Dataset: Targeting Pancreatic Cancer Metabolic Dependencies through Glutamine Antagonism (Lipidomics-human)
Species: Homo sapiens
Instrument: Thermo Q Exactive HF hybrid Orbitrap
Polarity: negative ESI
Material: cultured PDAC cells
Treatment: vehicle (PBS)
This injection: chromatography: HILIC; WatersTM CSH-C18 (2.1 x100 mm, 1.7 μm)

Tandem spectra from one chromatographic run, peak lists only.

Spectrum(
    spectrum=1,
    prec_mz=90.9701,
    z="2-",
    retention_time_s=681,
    data={74.9895: 999, 93.0001: 699, 90.9702: 423, 59.9661: 176, 77.7572: 91, 75.9610: 78, 77.7769: 59, 77.7433: 48, 77.7522: 42, 77.7933: 34}
)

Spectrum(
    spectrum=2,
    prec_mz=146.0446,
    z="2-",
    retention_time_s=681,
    data={102.0547: 999, 128.0340: 435, 121.4898: 332, 77.7562: 308, 121.5364: 302, 121.5149: 247, 77.7811: 220, 146.0443: 183, 77.7918: 178, 121.5573: 150}
)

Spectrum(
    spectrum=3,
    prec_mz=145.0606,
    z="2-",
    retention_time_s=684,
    data={121.4905: 999, 77.7564: 918, 121.5125: 819, 127.0504: 706, 121.5384: 704, 77.7817: 617, 77.7456: 550, 145.0609: 519, 121.4678: 460, 121.5274: 434}
)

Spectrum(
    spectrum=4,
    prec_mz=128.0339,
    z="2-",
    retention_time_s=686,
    data={128.0340: 999, 121.5326: 415, 121.5106: 339, 77.7551: 323, 121.4922: 308, 77.7767: 244, 77.7887: 221, 77.7723: 214, 77.7842: 175, 121.4633: 171}
)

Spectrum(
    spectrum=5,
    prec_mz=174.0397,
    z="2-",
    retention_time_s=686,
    data={88.0391: 999, 174.0398: 365, 130.0496: 306, 58.0286: 299, 114.0184: 208, 115.0022: 150, 59.0126: 145, 121.4852: 113, 121.5308: 111, 71.0127: 89}
)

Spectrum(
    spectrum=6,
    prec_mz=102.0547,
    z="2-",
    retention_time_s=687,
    data={102.0548: 999, 77.7532: 707, 77.7753: 601, 77.7913: 516, 77.7466: 361, 77.7408: 346, 77.7853: 332, 77.7587: 305, 77.7337: 304, 77.7665: 221}
)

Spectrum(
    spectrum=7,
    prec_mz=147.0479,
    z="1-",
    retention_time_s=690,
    data={103.0581: 999, 129.0379: 554, 102.0549: 320, 147.0475: 226}
)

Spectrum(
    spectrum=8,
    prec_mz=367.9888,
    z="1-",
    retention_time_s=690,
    data={238.9469: 999, 367.9883: 154, 215.9794: 82, 215.9586: 60, 144.1616: 53}
)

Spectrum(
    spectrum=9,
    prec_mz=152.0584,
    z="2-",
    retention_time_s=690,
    data={107.0652: 999, 134.0478: 507, 152.0584: 420, 121.5078: 76, 77.7896: 74, 77.7801: 70, 77.7571: 66, 121.5272: 64, 121.5389: 63, 121.4822: 58}
)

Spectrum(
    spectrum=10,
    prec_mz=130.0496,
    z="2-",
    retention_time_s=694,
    data={88.0391: 999, 58.0286: 677, 121.5342: 366, 121.5088: 332, 121.4911: 267, 77.7794: 251, 77.7514: 199, 77.7421: 189, 77.7569: 183, 121.4622: 140}
)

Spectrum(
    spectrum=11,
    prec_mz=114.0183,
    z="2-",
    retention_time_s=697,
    data={71.0125: 999, 121.5324: 757, 121.4885: 620, 121.5085: 479, 77.7797: 429, 72.0077: 413, 77.7579: 389, 77.7431: 370, 77.7841: 338, 121.5555: 284}
)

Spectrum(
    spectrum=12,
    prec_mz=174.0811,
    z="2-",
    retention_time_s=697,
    data={88.0391: 999, 130.0496: 351, 58.0285: 279, 114.0183: 183, 115.0023: 165, 59.0125: 146, 112.0391: 72, 156.0292: 70, 71.0126: 70, 96.9917: 37}
)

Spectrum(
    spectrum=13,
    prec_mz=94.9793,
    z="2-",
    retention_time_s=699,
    data={76.9688: 999, 94.9793: 359}
)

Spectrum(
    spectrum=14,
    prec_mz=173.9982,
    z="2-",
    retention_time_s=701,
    data={88.0391: 999, 130.0496: 342, 58.0286: 310, 114.0183: 200, 115.0024: 153, 59.0126: 151, 156.0291: 74, 112.0390: 68, 71.0126: 63, 96.9918: 39}
)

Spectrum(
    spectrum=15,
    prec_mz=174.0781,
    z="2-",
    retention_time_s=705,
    data={88.0391: 999, 130.0497: 343, 58.0286: 299, 114.0183: 205, 59.0126: 153, 115.0024: 146, 156.0290: 85, 112.0392: 65, 71.0126: 64, 121.4865: 31}
)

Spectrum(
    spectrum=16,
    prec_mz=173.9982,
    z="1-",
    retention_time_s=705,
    data={88.0392: 999, 130.0497: 351, 58.0286: 308, 114.0184: 198, 115.0024: 165, 59.0126: 149, 156.0291: 75, 71.0126: 68, 112.0391: 68, 96.9919: 41}
)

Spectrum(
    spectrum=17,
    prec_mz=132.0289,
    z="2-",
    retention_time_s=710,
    data={88.0391: 999, 132.0290: 259, 115.0025: 230, 121.5336: 225, 77.7786: 223, 71.0126: 201, 121.5120: 187, 77.7549: 174, 121.4860: 169, 77.7887: 123}
)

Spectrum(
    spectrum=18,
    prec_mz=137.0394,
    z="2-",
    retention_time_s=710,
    data={92.0462: 999, 137.0394: 314, 121.5346: 256, 119.0158: 223, 121.4876: 222, 121.5136: 195, 77.7590: 163, 77.7830: 141, 77.7460: 136, 74.0225: 120}
)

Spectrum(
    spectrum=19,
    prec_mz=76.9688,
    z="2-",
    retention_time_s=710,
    data={76.9688: 999, 94.9793: 250, 59.9661: 37, 85.6739: 8, 71.5039: 8, 69.2565: 7, 69.1814: 6}
)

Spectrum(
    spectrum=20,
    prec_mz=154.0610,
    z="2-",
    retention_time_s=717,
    data={154.0610: 999, 93.0445: 367, 137.0344: 334, 121.5300: 147, 121.4875: 134, 110.0711: 126, 77.7736: 90, 72.0076: 88, 77.7513: 79, 121.4632: 78}
)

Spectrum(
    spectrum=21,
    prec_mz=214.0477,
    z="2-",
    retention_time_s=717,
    data={78.9578: 999, 214.0477: 924, 140.0105: 770, 152.9948: 197, 121.4837: 125, 77.7785: 83, 121.5261: 78, 77.7421: 68, 121.4661: 65, 121.5493: 64}
)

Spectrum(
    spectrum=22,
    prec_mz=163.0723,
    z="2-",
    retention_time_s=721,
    data={163.0722: 999, 100.0554: 399, 145.0489: 261, 77.7775: 106, 121.5344: 104, 121.5094: 99, 118.0789: 94, 121.4818: 94, 121.4933: 77, 77.7829: 73}
)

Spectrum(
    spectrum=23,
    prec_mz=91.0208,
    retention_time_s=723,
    data={74.9895: 999, 91.0207: 134, 77.7761: 95, 77.7538: 89, 59.9661: 75, 75.9609: 44, 77.7864: 42, 77.7913: 39, 77.7663: 37, 77.7415: 36}
)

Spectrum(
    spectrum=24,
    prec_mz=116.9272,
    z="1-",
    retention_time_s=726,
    data={116.9270: 999, 99.9244: 537, 73.0280: 37, 98.9226: 21}
)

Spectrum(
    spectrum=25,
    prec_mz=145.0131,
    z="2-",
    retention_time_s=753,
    data={121.5336: 999, 121.4826: 988, 77.7534: 950, 121.5115: 874, 77.7793: 621, 77.7811: 612, 77.7855: 422, 77.7391: 420, 121.4652: 383, 77.7904: 381}
)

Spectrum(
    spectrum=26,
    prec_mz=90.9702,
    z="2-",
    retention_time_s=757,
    data={74.9895: 999, 93.0000: 721, 90.9700: 656, 59.9660: 145, 77.7563: 89, 77.7888: 69, 75.9610: 63, 77.7755: 61, 77.7807: 58, 77.7452: 47}
)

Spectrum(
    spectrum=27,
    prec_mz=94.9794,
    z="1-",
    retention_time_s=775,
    data={76.9688: 999, 94.9793: 362}
)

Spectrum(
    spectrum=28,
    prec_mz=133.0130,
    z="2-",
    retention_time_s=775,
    data={115.0023: 999, 71.0126: 680, 133.0129: 244, 77.7775: 212, 72.9919: 193, 121.4922: 179, 121.5278: 142, 77.7537: 140, 121.5126: 128, 77.7433: 101}
)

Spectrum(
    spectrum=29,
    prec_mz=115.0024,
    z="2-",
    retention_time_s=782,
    data={121.4889: 999, 71.0125: 895, 121.5306: 720, 77.7544: 589, 77.7816: 552, 121.5065: 508, 77.7452: 469, 121.5230: 443, 121.5541: 421, 77.7878: 380}
)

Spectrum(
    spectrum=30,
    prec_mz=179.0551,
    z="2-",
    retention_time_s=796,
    data={179.0551: 999, 87.0075: 753, 161.0444: 727, 99.0075: 195, 85.0282: 158, 125.0231: 155, 71.0127: 153, 117.0179: 135, 121.5333: 130, 59.0128: 119}
)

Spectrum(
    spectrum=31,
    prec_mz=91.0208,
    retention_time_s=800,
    data={74.9895: 999, 59.9661: 96, 91.0209: 96, 75.9610: 73, 77.7510: 68, 77.7413: 56, 77.7734: 54, 77.7859: 53, 77.7568: 45, 77.7790: 44}
)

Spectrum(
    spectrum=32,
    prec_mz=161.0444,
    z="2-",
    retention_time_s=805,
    data={161.0443: 999, 121.4849: 356, 121.5302: 348, 77.7537: 302, 77.7765: 294, 85.0282: 292, 121.5042: 218, 77.7437: 157, 73.0280: 156, 77.7888: 145}
)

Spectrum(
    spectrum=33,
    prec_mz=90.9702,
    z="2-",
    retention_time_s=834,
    data={74.9895: 999, 93.0000: 702, 90.9701: 681, 59.9660: 171, 77.7542: 98, 77.7771: 88, 75.9609: 72, 77.7867: 52, 77.7416: 40, 77.7593: 38}
)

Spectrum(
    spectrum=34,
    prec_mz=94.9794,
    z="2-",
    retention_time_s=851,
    data={76.9688: 999, 94.9793: 356, 77.7574: 22}
)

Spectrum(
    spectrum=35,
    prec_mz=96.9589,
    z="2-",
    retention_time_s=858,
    data={96.9589: 999, 79.9561: 154, 78.9578: 120, 78.9655: 56, 77.7772: 41, 114.9368: 30, 77.7567: 29, 77.7858: 20, 77.7452: 19, 77.7511: 14}
)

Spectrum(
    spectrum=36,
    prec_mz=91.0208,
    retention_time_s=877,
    data={74.9895: 999, 91.0209: 116, 77.7564: 105, 59.9661: 105, 77.7803: 85, 77.7904: 64, 77.7441: 59, 75.9609: 45, 77.7751: 34, 77.7315: 23}
)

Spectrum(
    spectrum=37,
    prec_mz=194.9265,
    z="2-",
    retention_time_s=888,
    data={96.9588: 999, 176.8942: 116, 177.9023: 81, 121.4909: 51, 121.5354: 50, 77.7779: 50, 121.5105: 45, 77.7553: 43, 79.9561: 37, 77.7911: 31}
)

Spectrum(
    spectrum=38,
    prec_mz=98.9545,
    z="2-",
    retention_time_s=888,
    data={98.9544: 999, 81.9519: 116, 77.7795: 36, 77.7571: 32, 81.9602: 17, 116.9334: 16, 77.7516: 15, 77.7918: 15, 77.7320: 15, 77.7422: 13}
)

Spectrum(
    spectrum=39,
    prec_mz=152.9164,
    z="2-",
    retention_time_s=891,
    data={152.9164: 999, 121.4876: 54, 167.9034: 53, 121.5312: 47, 77.7764: 42, 77.7535: 37, 77.7437: 32, 121.5070: 30, 77.7813: 26, 121.5409: 26}
)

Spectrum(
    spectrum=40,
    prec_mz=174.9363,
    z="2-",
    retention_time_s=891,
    data={174.9364: 999, 156.9257: 843, 76.9688: 301, 94.9791: 243, 121.4893: 149, 121.5361: 123, 77.7759: 112, 77.7890: 112, 121.5100: 97, 77.7521: 72}
)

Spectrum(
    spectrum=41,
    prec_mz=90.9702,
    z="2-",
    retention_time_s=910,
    data={74.9895: 999, 90.9701: 806, 93.0001: 735, 59.9661: 158, 77.7749: 90, 75.9606: 76, 77.7430: 61, 77.7853: 60, 77.7562: 49, 77.7643: 29}
)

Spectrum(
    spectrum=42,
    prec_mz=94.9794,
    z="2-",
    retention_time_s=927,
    data={76.9688: 999, 94.9793: 409, 77.7552: 27, 77.7767: 26, 77.7891: 21}
)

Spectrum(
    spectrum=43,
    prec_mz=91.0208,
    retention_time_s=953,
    data={74.9895: 999, 91.0207: 105, 59.9661: 89, 77.7574: 74, 77.7770: 72, 77.7434: 60, 77.7838: 58, 77.7728: 39, 75.9611: 35, 77.7519: 34}
)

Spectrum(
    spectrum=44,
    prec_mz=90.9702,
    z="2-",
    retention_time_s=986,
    data={74.9895: 999, 90.9701: 763, 93.0001: 758, 59.9660: 165, 77.7772: 90, 75.9609: 87, 77.7859: 50, 77.7512: 47, 77.7399: 32, 77.7717: 27}
)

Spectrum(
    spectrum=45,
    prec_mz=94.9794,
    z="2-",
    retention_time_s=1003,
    data={76.9688: 999, 94.9793: 362, 77.7757: 26}
)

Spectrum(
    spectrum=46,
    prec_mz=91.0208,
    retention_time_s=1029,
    data={74.9895: 999, 91.0209: 125, 59.9661: 110, 77.7747: 91, 77.7530: 91, 77.7865: 59, 75.9607: 52, 77.7394: 38, 77.7445: 32, 77.7818: 26}
)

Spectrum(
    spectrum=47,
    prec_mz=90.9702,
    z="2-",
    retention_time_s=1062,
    data={74.9895: 999, 93.0001: 653, 90.9701: 569, 59.9661: 134, 77.7540: 82, 75.9610: 81, 77.7782: 58, 77.7891: 43, 77.7727: 33, 77.7401: 25}
)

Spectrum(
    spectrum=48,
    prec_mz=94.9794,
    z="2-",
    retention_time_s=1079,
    data={76.9688: 999, 94.9794: 359, 77.7745: 28, 77.7535: 26}
)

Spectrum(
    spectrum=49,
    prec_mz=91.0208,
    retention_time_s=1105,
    data={74.9895: 999, 59.9660: 125, 91.0208: 125, 77.7738: 95, 77.7853: 68, 77.7530: 58, 77.7383: 55, 75.9610: 41, 77.7473: 30, 77.7291: 28}
)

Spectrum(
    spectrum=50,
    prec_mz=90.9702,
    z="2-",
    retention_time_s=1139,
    data={74.9895: 999, 93.0001: 674, 90.9701: 628, 59.9660: 129, 77.7732: 71, 75.9610: 67, 77.7531: 47, 77.7476: 34, 77.7828: 30, 77.7412: 28}
)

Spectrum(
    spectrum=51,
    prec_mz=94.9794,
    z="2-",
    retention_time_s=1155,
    data={76.9688: 999, 94.9794: 380, 77.7746: 28}
)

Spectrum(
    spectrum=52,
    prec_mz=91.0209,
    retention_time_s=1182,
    data={74.9895: 999, 59.9660: 105, 91.0208: 104, 77.7864: 54, 77.7733: 54, 75.9610: 50, 77.7551: 49, 77.7394: 35, 77.7814: 32, 77.7647: 31}
)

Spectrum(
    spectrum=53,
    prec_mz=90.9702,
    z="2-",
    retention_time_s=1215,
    data={74.9896: 999, 93.0001: 729, 90.9701: 634, 59.9661: 149, 75.9609: 71, 77.7740: 68, 77.7534: 52, 77.7391: 45, 77.7858: 41, 77.7786: 37}
)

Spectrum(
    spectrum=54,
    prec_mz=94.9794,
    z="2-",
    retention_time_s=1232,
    data={76.9688: 999, 94.9794: 357, 77.7716: 22}
)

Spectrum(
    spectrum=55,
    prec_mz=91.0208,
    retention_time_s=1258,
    data={74.9896: 999, 91.0209: 105, 59.9662: 98, 75.9610: 54, 77.7411: 54, 77.7538: 53, 77.7859: 49, 77.7760: 47, 77.7709: 31, 77.7482: 29}
)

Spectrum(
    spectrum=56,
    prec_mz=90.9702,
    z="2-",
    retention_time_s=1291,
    data={74.9895: 999, 93.0001: 708, 90.9701: 641, 59.9660: 166, 75.9610: 80, 77.7748: 64, 77.7687: 57, 77.7843: 47, 77.7527: 44, 77.7408: 39}
)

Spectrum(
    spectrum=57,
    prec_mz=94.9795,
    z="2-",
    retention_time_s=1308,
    data={76.9688: 999, 94.9794: 349, 77.7727: 32, 77.7526: 27, 58.9707: 23}
)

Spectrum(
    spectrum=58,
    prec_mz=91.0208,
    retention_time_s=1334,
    data={74.9895: 999, 91.0208: 131, 59.9661: 92, 77.7730: 74, 75.9609: 66, 77.7548: 47, 77.7416: 40, 77.7889: 33, 77.7495: 33, 77.7841: 33}
)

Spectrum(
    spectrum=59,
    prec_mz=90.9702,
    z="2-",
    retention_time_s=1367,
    data={74.9895: 999, 93.0001: 680, 90.9701: 614, 59.9660: 142, 77.7499: 81, 77.7725: 81, 77.7847: 63, 75.9611: 45, 77.7405: 34, 77.7354: 32}
)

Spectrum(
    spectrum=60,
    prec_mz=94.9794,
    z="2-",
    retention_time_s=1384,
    data={76.9688: 999, 94.9794: 358, 77.7719: 32, 77.7515: 28, 58.9706: 27}
)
